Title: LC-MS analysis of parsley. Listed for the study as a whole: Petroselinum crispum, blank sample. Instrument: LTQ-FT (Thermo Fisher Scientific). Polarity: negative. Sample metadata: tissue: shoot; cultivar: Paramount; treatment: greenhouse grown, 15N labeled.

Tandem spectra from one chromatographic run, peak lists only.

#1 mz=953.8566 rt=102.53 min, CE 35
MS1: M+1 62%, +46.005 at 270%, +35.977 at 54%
699.5803=29, 700.5770=72, 938.8674=100

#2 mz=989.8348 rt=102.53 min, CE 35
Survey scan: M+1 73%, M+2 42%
423.7559=19, 425.2625=58, 507.3360=18, 658.9534=60, 661.5984=12, 767.4979=100, 774.0056=23, 815.9609=18, 845.8245=76, 915.6929=93, 971.0280=53, 971.8021=60

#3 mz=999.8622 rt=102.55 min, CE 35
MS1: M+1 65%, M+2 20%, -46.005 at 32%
379.1349=5, 525.7093=19, 691.5345=10, 914.7162=13, 940.8013=5, 942.6431=9, 957.8523=18, 966.1210=21, 980.9884=33, 982.2972=100, 983.5243=37, 984.2074=21

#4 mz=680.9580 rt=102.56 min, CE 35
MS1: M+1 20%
281.0321=17, 381.0563=19, 508.7094=11, 592.3803=12, 619.0161=10, 620.5474=18, 621.5878=12, 622.5753=10, 634.5823=15, 636.0732=23, 637.3405=11, 644.5899=11, 662.6152=100, 663.5698=51

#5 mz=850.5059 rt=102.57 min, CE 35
289.3392=19, 525.2611=16, 685.8215=16, 701.5308=15, 702.6021=31, 703.6136=83, 704.6264=100, 733.8746=16, 786.2639=16, 790.0104=40, 804.4075=72, 831.7513=47, 832.6434=39, 834.7962=15

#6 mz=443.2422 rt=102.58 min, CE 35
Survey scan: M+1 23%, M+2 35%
293.0846=53, 355.3935=16, 374.0174=15, 382.4388=21, 383.3628=46, 385.3085=24, 387.3683=48, 397.4257=24, 398.7883=28, 399.4414=38, 407.2597=20, 409.4832=18, 424.3403=54, 425.3145=100

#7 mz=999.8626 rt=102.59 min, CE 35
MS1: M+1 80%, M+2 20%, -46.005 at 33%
423.1857=18, 691.6588=10, 746.8174=12, 822.1226=7, 860.8005=6, 861.7847=5, 926.4911=5, 939.7610=7, 940.4382=7, 956.7719=12, 973.8162=9, 982.6021=100, 985.3207=11

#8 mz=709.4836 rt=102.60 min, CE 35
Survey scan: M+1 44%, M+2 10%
279.2625=100, 280.2871=17, 447.2858=12, 691.5885=9

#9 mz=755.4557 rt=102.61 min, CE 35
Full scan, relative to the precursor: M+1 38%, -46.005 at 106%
435.6884=6, 467.5392=6, 469.7900=6, 593.6215=6, 694.7640=6, 701.1210=13, 701.7629=100, 708.7202=6, 710.9071=6, 712.6525=5, 717.0891=5, 719.6536=6, 736.8346=19, 737.6749=19

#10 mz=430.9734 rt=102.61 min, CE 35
143.9015=5, 158.8857=5, 160.0062=5, 162.1168=5, 168.9978=15, 177.9617=5, 281.1160=20, 394.3127=12, 395.2132=6, 412.2403=100, 413.3439=13, 415.2819=16

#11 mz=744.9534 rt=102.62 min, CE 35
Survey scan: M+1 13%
412.2921=17, 413.3408=22, 414.3502=29, 508.3774=4, 681.0372=100, 700.6877=5, 701.8187=5, 726.4933=8, 727.6118=5

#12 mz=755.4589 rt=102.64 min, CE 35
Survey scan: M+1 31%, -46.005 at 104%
521.5170=6, 677.7160=10, 684.1246=6, 687.4600=9, 695.6901=10, 697.6874=5, 699.5136=8, 701.5962=100, 709.2120=13, 710.8331=6, 711.7414=5, 719.1720=8, 736.5882=9, 737.5087=22
